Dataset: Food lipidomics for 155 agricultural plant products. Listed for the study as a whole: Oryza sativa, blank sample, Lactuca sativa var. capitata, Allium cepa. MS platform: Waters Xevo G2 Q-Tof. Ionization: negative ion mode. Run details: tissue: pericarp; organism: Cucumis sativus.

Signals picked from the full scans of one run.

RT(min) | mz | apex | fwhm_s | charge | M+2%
8.30 | 692.4417 | 4.8e2 | 2 | - | -
8.30 | 697.4798 | 3.5e2 | 2 | - | -
8.30 | 735.4732 | 2.1e2 | 2 | - | -
8.30 | 197.8107 | 6.5e2 | 2 | - | -
8.30 | 696.4819 | 3.9e2 | 2 | - | -
8.30 | 124.0485 | 1.9e2 | 4 | - | -
8.31 | 485.2821 | 2.4e2 | 2 | - | -
8.31 | 243.9041 | 2.3e2 | 3 | - | -
8.31 | 112.9999 | 2.3e2 | 1 | - | -
8.31 | 698.4882 | 2.2e2 | 2 | - | -
8.32 | 106.0426 | 3.6e2 | 2 | - | -
8.32 | 734.4582 | 2.7e2 | 6 | - | -
8.33 | 670.4562 | 5.9e2 | 3 | - | -
8.33 | 938.5443 | 3.4e2 | 2 | - | -
8.33 | 732.4515 | 2.7e2 | 4 | - | -
8.34 | 937.5370 | 2.3e2 | 4 | - | -
8.35 | 756.4577 | 3.8e2 | 2 | - | -
8.35 | 697.4745 | 3.2e2 | 2 | - | -
8.35 | 698.4770 | 3.1e2 | 1 | - | -
8.35 | 757.4435 | 2.2e2 | 4 | - | -
8.35 | 199.8078 | 2.9e2 | 2 | - | -
8.36 | 299.2038 | 6.6e2 | 6 | - | -
8.36 | 696.4704 | 4.4e2 | 6 | - | -
8.36 | 124.0498 | 4.1e2 | 1 | - | -
8.36 | 101.9337 | 3.1e2 | 4 | - | -
8.36 | 754.4302 | 2.8e2 | 2 | - | -
8.36 | 180.8359 | 6.1e2 | 3 | - | -
8.37 | 756.4442 | 4.7e2 | 6 | - | -
8.37 | 121.0417 | 3.0e2 | 2 | - | -
8.38 | 836.3976 | 2.8e2 | 2 | - | -
8.38 | 697.4897 | 2.5e2 | 2 | - | -
8.38 | 134.0330 | 2.4e2 | 2 | - | -
8.38 | 324.7140 | 1.9e2 | 2 | - | -
8.38 | 127.0493 | 3.2e2 | 2 | - | -
8.38 | 134.0368 | 2.6e2 | 3 | - | -
8.39 | 322.7156 | 4.1e2 | 6 | - | -
8.39 | 146.9659 | 2.7e2 | 7 | - | -
8.39 | 937.5508 | 2.3e2 | 1 | - | -
8.39 | 699.4941 | 2.2e2 | 4 | - | -
8.40 | 778.4242 | 3.2e2 | 2 | - | -
8.40 | 430.6323 | 2.4e2 | 2 | - | -
8.40 | 697.4738 | 4.2e2 | 2 | - | -
8.40 | 952.5022 | 2.3e2 | 2 | - | -
8.41 | 734.4590 | 2.3e2 | 3 | - | -
8.41 | 110.0394 | 2.3e2 | 2 | - | -
8.41 | 142.8828 | 3.1e2 | 3 | - | -
8.43 | 199.8037 | 4.2e2 | 3 | - | -
8.43 | 110.0336 | 2.6e2 | 2 | - | -
8.43 | 755.4238 | 2.1e2 | 2 | - | -
8.44 | 696.4887 | 3.7e2 | 1 | - | -
8.44 | 150.0631 | 2.4e2 | 1 | - | -
8.44 | 124.0514 | 2.4e2 | 1 | - | -
8.44 | 159.9740 | 2.3e2 | 4 | - | -
8.44 | 696.4693 | 3.9e2 | 3 | - | -
8.44 | 672.4817 | 3.4e2 | 2 | - | -
8.44 | 938.5432 | 3.0e2 | 5 | - | -
8.44 | 124.0564 | 2.5e2 | 4 | - | -
8.44 | 732.4367 | 2.3e2 | 3 | - | -
8.45 | 692.4436 | 4.2e2 | 5 | - | -
8.45 | 485.2821 | 3.6e2 | 2 | - | -
8.45 | 142.8831 | 4.9e2 | 1 | - | -
8.45 | 101.9353 | 3.2e2 | 3 | - | -
8.45 | 144.8781 | 3.0e2 | 4 | - | -
8.46 | 322.7176 | 4.6e2 | 4 | - | -
8.47 | 670.4550 | 5.2e2 | 2 | - | -
8.47 | 136.0523 | 2.5e2 | 2 | - | -
8.48 | 159.9779 | 2.9e2 | 1 | - | -
8.48 | 757.4417 | 1.9e2 | 2 | - | -
8.48 | 672.4652 | 4.5e2 | 4 | - | -
8.48 | 734.4453 | 4.3e2 | 1 | - | -
8.48 | 778.4431 | 2.6e2 | 2 | - | -
8.48 | 754.4246 | 2.4e2 | 2 | - | -
8.49 | 255.8232 | 3.0e2 | 4 | - | -
8.49 | 106.0408 | 2.7e2 | 3 | - | -
8.49 | 219.8455 | 2.6e2 | 1 | - | -
8.50 | 109.0423 | 6.3e2 | 3 | - | -
8.50 | 937.5399 | 4.0e2 | 4 | - | -
8.50 | 697.4825 | 2.8e2 | 3 | - | -
8.50 | 727.3973 | 2.7e2 | 1 | - | -
8.51 | 673.4702 | 2.0e2 | 2 | - | -
8.51 | 756.4490 | 4.9e2 | 3 | - | -
8.51 | 219.8484 | 2.5e2 | 2 | - | -
8.51 | 107.0216 | 2.1e2 | 1 | - | -
8.52 | 320.7112 | 2.1e2 | 2 | - | -
8.52 | 696.4715 | 2.6e2 | 2 | - | -
8.52 | 101.9316 | 3.6e2 | 2 | - | -
8.52 | 300.2041 | 3.1e2 | 3 | - | -
8.52 | 221.8439 | 2.1e2 | 6 | - | -
8.53 | 754.4301 | 2.9e2 | 2 | - | -
8.53 | 1295.9992 | 2.3e2 | 1 | - | -
8.53 | 757.4554 | 2.4e2 | 2 | - | -
8.53 | 123.0575 | 1.9e2 | 6 | - | -
8.54 | 144.8845 | 4.3e2 | 2 | - | -
8.54 | 736.4835 | 2.0e2 | 2 | - | -
8.54 | 136.0519 | 2.0e2 | 3 | - | -
8.54 | 146.9653 | 4.7e2 | 3 | - | -
8.54 | 195.8113 | 4.6e2 | 2 | - | -
8.55 | 699.4979 | 2.6e2 | 2 | - | -
8.55 | 755.4270 | 2.1e2 | 3 | - | -
8.55 | 144.8811 | 3.4e2 | 1 | - | -
8.55 | 134.0375 | 2.0e2 | 4 | - | -
8.56 | 732.4484 | 4.2e2 | 6 | - | -
8.56 | 187.9425 | 3.1e2 | 2 | - | -
8.56 | 121.0399 | 2.7e2 | 4 | - | -
8.56 | 937.5301 | 2.2e2 | 4 | - | -
8.56 | 778.4384 | 2.6e2 | 2 | - | -
8.56 | 159.9755 | 2.2e2 | 1 | - | -
8.57 | 324.7122 | 3.5e2 | 2 | - | -
8.58 | 109.0432 | 4.7e2 | 2 | - | -
8.58 | 756.4450 | 4.2e2 | 2 | - | -
8.58 | 754.4203 | 4.1e2 | 2 | - | -
8.59 | 322.7197 | 3.6e2 | 1 | - | -
8.60 | 954.5315 | 2.3e2 | 2 | - | -
8.61 | 320.7175 | 3.4e2 | 5 | - | -
8.61 | 791.4099 | 1.9e2 | 2 | - | -
8.61 | 672.4753 | 6.7e2 | 4 | - | -
8.61 | 123.0542 | 2.9e2 | 2 | - | -
8.62 | 692.4364 | 4.1e2 | 4 | - | -
8.62 | 187.9418 | 2.4e2 | 2 | - | -
8.62 | 792.4192 | 2.3e2 | 2 | - | -
8.62 | 156.9847 | 2.7e2 | 2 | - | -
8.62 | 101.9346 | 3.2e2 | 2 | - | -
8.63 | 195.8109 | 6.2e2 | 2 | - | -
8.63 | 120.0572 | 2.0e2 | 3 | - | -
8.64 | 698.4775 | 2.4e2 | 1 | - | -
8.65 | 756.4471 | 5.5e2 | 3 | - | -
8.66 | 144.8823 | 5.0e2 | 5 | - | -
8.66 | 672.4737 | 5.0e2 | 2 | - | -
8.66 | 694.4613 | 3.9e2 | 2 | - | -
8.66 | 136.0510 | 2.4e2 | 2 | - | -
8.66 | 757.4443 | 2.1e2 | 4 | - | -
8.66 | 255.8232 | 2.0e2 | 3 | - | -
8.67 | 187.9419 | 2.8e2 | 2 | - | -
8.67 | 137.0347 | 2.3e2 | 2 | - | -
8.67 | 670.4611 | 7.0e2 | 3 | - | -
8.67 | 142.8844 | 4.5e2 | 3 | - | -
8.67 | 734.4676 | 2.9e2 | 3 | - | -
8.67 | 219.8443 | 2.4e2 | 4 | - | -
8.67 | 322.7175 | 3.0e2 | 2 | - | -
8.67 | 697.4839 | 3.0e2 | 3 | 1 | -
8.67 | 938.5495 | 2.6e2 | 2 | - | -
8.67 | 951.5231 | 2.5e2 | 3 | - | -
8.67 | 758.4576 | 2.4e2 | 2 | - | -
8.68 | 672.4628 | 4.6e2 | 1 | 1 | -
8.68 | 146.9660 | 2.9e2 | 5 | - | -
8.69 | 199.8070 | 3.9e2 | 3 | - | -
8.69 | 937.5379 | 3.2e2 | 5 | - | -
8.69 | 231.9328 | 2.2e2 | 3 | - | -
8.69 | 732.4419 | 2.0e2 | 3 | - | -
8.69 | 107.0235 | 1.9e2 | 2 | - | -
8.70 | 673.4811 | 2.2e2 | 2 | - | -
8.70 | 696.4660 | 4.2e2 | 2 | - | -
8.71 | 197.8116 | 4.7e2 | 3 | - | -
8.73 | 734.4769 | 3.4e2 | 3 | - | -
8.73 | 137.0389 | 2.7e2 | 4 | - | -
8.73 | 789.4076 | 2.5e2 | 2 | - | -
8.73 | 123.0570 | 2.1e2 | 2 | - | -
8.73 | 243.9006 | 2.1e2 | 4 | - | -
8.73 | 672.4702 | 5.6e2 | 3 | - | -
8.73 | 699.5035 | 2.8e2 | 2 | - | -
8.73 | 144.9226 | 2.4e2 | 3 | - | -
8.73 | 320.7174 | 3.4e2 | 5 | - | -
8.73 | 162.8399 | 2.8e2 | 1 | - | -
8.74 | 734.4537 | 3.2e2 | 3 | - | -
8.75 | 134.0357 | 3.4e2 | 1 | - | -
8.75 | 951.5171 | 2.2e2 | 2 | 1 | -
8.75 | 115.9185 | 2.1e2 | 2 | - | -
8.75 | 322.7150 | 2.2e2 | 4 | - | -
8.76 | 201.9608 | 2.2e2 | 2 | - | -
8.76 | 673.4779 | 2.2e2 | 5 | - | -
8.77 | 696.4741 | 3.0e2 | 3 | - | -
8.77 | 146.9686 | 2.7e2 | 3 | - | -
8.77 | 123.0573 | 1.9e2 | 2 | - | -
8.79 | 756.4513 | 4.5e2 | 3 | - | -
8.79 | 219.8472 | 4.2e2 | 3 | - | -
8.79 | 136.0527 | 2.2e2 | 6 | - | -
8.79 | 946.7767 | 1.9e2 | 1 | - | -
8.79 | 732.4472 | 3.7e2 | 6 | - | -
8.79 | 137.0108 | 2.0e2 | 1 | - | -
8.80 | 672.4708 | 6.2e2 | 4 | - | -
8.80 | 697.4748 | 3.6e2 | 6 | - | -
8.80 | 142.8812 | 3.4e2 | 2 | - | -
8.81 | 156.8966 | 2.0e2 | 3 | - | -
8.81 | 692.4401 | 6.6e2 | 2 | - | -
8.82 | 691.4297 | 6.9e2 | 2 | - | -
8.82 | 767.4275 | 3.6e2 | 2 | - | -
8.82 | 134.0343 | 2.2e2 | 1 | - | -
8.83 | 127.0511 | 3.7e2 | 2 | - | -
8.83 | 324.7159 | 3.0e2 | 3 | - | -
8.83 | 221.8433 | 2.2e2 | 2 | - | -
8.83 | 755.4603 | 2.0e2 | 2 | - | -
8.84 | 299.2053 | 5.6e2 | 4 | 1 | -
8.84 | 146.9693 | 5.3e2 | 2 | - | -
8.84 | 144.8867 | 3.2e2 | 3 | - | -
8.84 | 216.8799 | 2.0e2 | 2 | - | -
8.84 | 946.7692 | 3.9e2 | 3 | - | -
8.84 | 322.7180 | 4.5e2 | 3 | - | -
8.84 | 754.4325 | 3.3e2 | 2 | - | -
8.85 | 692.4484 | 3.9e2 | 1 | - | -
8.86 | 122.0356 | 2.0e2 | 1 | - | -
